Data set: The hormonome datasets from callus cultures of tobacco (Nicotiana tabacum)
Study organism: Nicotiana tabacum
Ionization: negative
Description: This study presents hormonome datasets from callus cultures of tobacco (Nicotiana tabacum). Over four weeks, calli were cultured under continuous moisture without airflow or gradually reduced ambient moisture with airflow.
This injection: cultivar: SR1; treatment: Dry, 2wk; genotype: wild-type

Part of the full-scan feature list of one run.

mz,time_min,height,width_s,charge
214.072,14.98,8.5e2,4,-
214.063,15.02,1.3e3,5,-
214.081,15.02,8.2e2,4,-
209.013,15.03,1.8e3,3,-
208.985,15.03,1.6e3,4,-
214.035,15.04,9.4e2,2,-
209.082,15.09,3.6e4,11,-
214.117,15.15,3.6e4,7,-
214.149,15.18,1.2e6,8,-
214.139,15.20,7.3e3,6,-
209.119,15.23,1.3e5,8,-
208.985,15.28,1.6e3,14,-
214.036,15.28,8.1e2,3,-
214.063,15.29,1.5e3,4,-
214.081,15.29,1.1e3,2,-
209.155,15.33,2.3e3,11,-
209.013,15.34,1.4e3,7,-
214.146,15.37,8.2e3,3,-
214.087,15.39,3.0e4,8,-
214.072,15.43,1.1e3,3,-
209.046,15.43,7.1e3,149,-
214.063,15.47,1.2e3,3,-
214.036,15.47,8.8e2,2,-
209.013,15.49,1.3e3,4,-
208.985,15.51,2.0e3,12,-
214.063,15.56,1.1e3,3,-
213.952,15.56,6.7e2,3,-
214.080,15.58,9.0e2,3,-
209.013,15.62,1.1e3,5,-
209.059,15.63,1.9e3,5,-
214.063,15.65,1.2e3,8,-
209.005,15.68,6.3e3,149,-
214.003,15.71,1.8e3,18,-
209.082,15.71,1.7e4,10,-
214.072,15.73,1.2e3,6,-
214.088,15.77,1.3e3,2,-
214.081,15.80,1.1e3,2,-
209.013,15.87,1.2e3,8,-
214.072,15.87,1.1e3,4,-
214.088,15.92,8.4e2,4,-
209.101,15.92,1.7e5,8,-
214.117,15.99,8.5e3,11,-
214.063,16.04,9.1e2,2,-
214.088,16.05,1.2e3,5,-
214.072,16.05,1.0e3,4,-
209.072,16.08,1.4e4,8,-
214.072,16.11,7.1e2,3,-
214.109,16.12,2.5e3,21,-
209.082,16.13,3.2e5,8,-
209.101,16.13,2.5e5,9,-
209.057,16.16,1.9e3,7,-
208.985,16.16,1.7e3,23,-
209.009,16.17,3.7e3,47,-
209.013,16.25,1.1e3,3,-
214.063,16.25,1.8e3,13,-
213.952,16.25,6.0e2,2,-
214.072,16.31,1.4e3,3,-
214.150,16.33,1.0e3,4,-
214.063,16.34,1.5e3,2,-
209.021,16.35,8.3e2,3,-
214.109,16.39,1.7e3,30,-
214.153,16.41,1.2e3,5,-
209.155,16.44,2.9e3,12,-
209.013,16.46,1.2e3,5,-
214.088,16.47,1.7e3,12,-
214.003,16.48,2.0e3,13,-
214.145,16.49,1.2e4,18,-
208.985,16.50,1.5e3,11,-
214.063,16.52,1.5e3,7,-
214.036,16.54,1.1e3,4,-
208.985,16.58,1.9e3,16,-
214.153,16.68,2.7e3,8,-
214.063,16.71,1.2e3,11,-
214.036,16.73,1.1e3,5,-
209.057,16.83,2.0e3,27,-
214.080,16.86,9.4e2,6,-
209.101,16.86,1.8e3,13,-
214.072,16.86,9.8e2,5,-
214.036,16.87,8.3e2,4,-
209.013,16.88,1.4e3,3,-
214.003,16.92,1.9e3,2,-
209.013,16.94,1.2e3,3,-
214.063,16.95,1.2e3,2,-
214.109,16.96,1.6e3,6,-
214.073,16.97,1.0e3,3,-
208.940,16.99,3.3e3,27,-
208.985,17.00,1.4e3,4,-
333.120,17.05,3.0e3,19,-
331.071,17.06,3.3e3,6,-
333.111,17.06,2.4e3,3,-
333.099,17.07,1.4e3,4,-
331.131,17.09,3.8e3,15,-
331.187,17.09,2.4e3,3,-
331.104,17.10,5.4e3,14,-
331.148,17.11,4.2e3,5,-
333.111,17.13,3.3e3,7,-
331.177,17.14,9.8e4,10,-
333.182,17.15,3.3e3,15,-
333.208,17.15,2.9e3,9,-
333.100,17.16,1.9e3,6,-
331.140,17.22,1.1e4,43,-
331.120,17.24,6.8e3,21,-
331.046,17.26,1.4e3,4,-
331.249,17.27,1.4e4,6,-
333.146,17.28,9.7e3,8,-
333.229,17.32,1.5e3,4,-
333.156,17.34,6.6e3,21,-
331.148,17.37,5.1e3,6,-
331.167,17.37,4.4e3,9,-
331.203,17.42,4.7e3,9,-
333.031,17.46,6.7e3,7,-
333.208,17.49,1.6e3,2,-
333.245,17.50,1.1e4,8,-
331.240,17.50,1.3e6,8,-
333.120,17.52,3.1e3,21,-
331.193,17.59,3.5e3,15,-
331.131,17.66,1.7e3,4,-
333.245,17.67,3.8e3,8,-
333.111,17.71,2.9e3,11,-
331.148,17.72,6.1e3,5,-
333.099,17.73,2.3e3,3,-
331.168,17.73,3.7e3,11,-
331.000,17.78,1.2e4,89,-
331.131,17.78,2.0e3,4,-
333.147,17.79,2.5e3,10,-
333.119,17.80,3.1e3,6,-
333.208,17.80,1.7e3,5,-
333.099,17.82,1.4e3,3,-
333.245,17.86,1.9e3,4,-
331.177,17.88,8.3e4,17,-
333.111,17.91,2.6e3,3,-
331.203,17.92,3.2e4,8,-
333.207,17.94,1.5e3,4,-
331.070,17.96,2.4e3,8,-
333.111,17.96,2.8e3,2,-
333.141,17.97,3.0e3,2,-
333.168,18.01,2.2e6,8,-
330.983,18.02,1.1e3,3,-
331.167,18.03,3.9e3,10,-
331.096,18.04,3.3e3,8,-
333.111,18.07,2.4e3,4,-
330.983,18.09,1.5e3,3,-
331.131,18.11,1.5e3,3,-
333.207,18.12,2.3e3,3,-
333.100,18.14,1.9e3,5,-
333.120,18.16,2.6e3,9,-
331.249,18.19,1.6e4,10,-
330.983,18.19,1.2e3,2,-
331.119,18.24,6.8e3,14,-
333.157,18.24,5.2e3,21,-
333.075,18.25,2.5e3,10,-
333.207,18.26,1.8e3,9,-
333.049,18.27,1.9e3,3,-
331.154,18.28,2.7e4,10,-
331.177,18.29,8.9e4,10,-
333.182,18.31,2.0e3,10,-
331.068,18.32,9.7e2,2,-
331.203,18.34,4.5e3,14,-
333.207,18.35,1.6e3,3,-
333.111,18.36,1.8e3,6,-
331.131,18.37,1.9e3,3,-
331.083,18.38,1.7e3,3,-
333.229,18.42,4.8e3,12,-
331.192,18.43,2.2e3,9,-
331.167,18.43,1.6e3,4,-
333.192,18.44,1.2e5,7,-
333.147,18.47,2.7e3,2,-
322.143,18.52,2.4e3,3,-
322.166,18.56,3.0e3,23,-
322.151,18.56,2.9e3,6,-
328.222,18.57,3.3e5,8,-
328.149,18.61,3.5e3,16,-
328.177,18.66,3.2e3,13,-
322.239,18.69,3.6e3,8,-
322.130,18.74,1.4e3,3,-
328.168,18.75,1.2e3,2,-
322.142,18.76,2.0e3,2,-
328.119,18.77,3.4e3,7,-
322.139,18.83,1.0e3,2,-
328.223,18.86,5.9e5,9,-
328.196,18.88,1.3e3,4,-
322.188,18.89,3.3e3,9,-
322.100,18.92,2.5e3,5,-
322.239,19.00,3.7e3,5,-
322.203,19.03,3.6e3,18,-
328.176,19.07,3.0e3,9,-
328.104,19.09,1.2e3,2,-
322.094,19.12,1.7e3,5,-
328.149,19.13,3.6e3,15,-
328.130,19.14,3.0e3,8,-
322.138,19.17,3.8e3,8,-
328.120,19.19,2.2e3,6,-
322.166,19.21,9.0e3,9,-
328.119,19.24,1.6e3,3,-
328.222,19.29,2.5e5,9,-
322.130,19.34,1.7e3,3,-
328.120,19.39,2.3e3,9,-
322.142,19.42,2.2e3,4,-
322.175,19.48,6.0e3,22,-
322.130,19.50,1.7e3,5,-
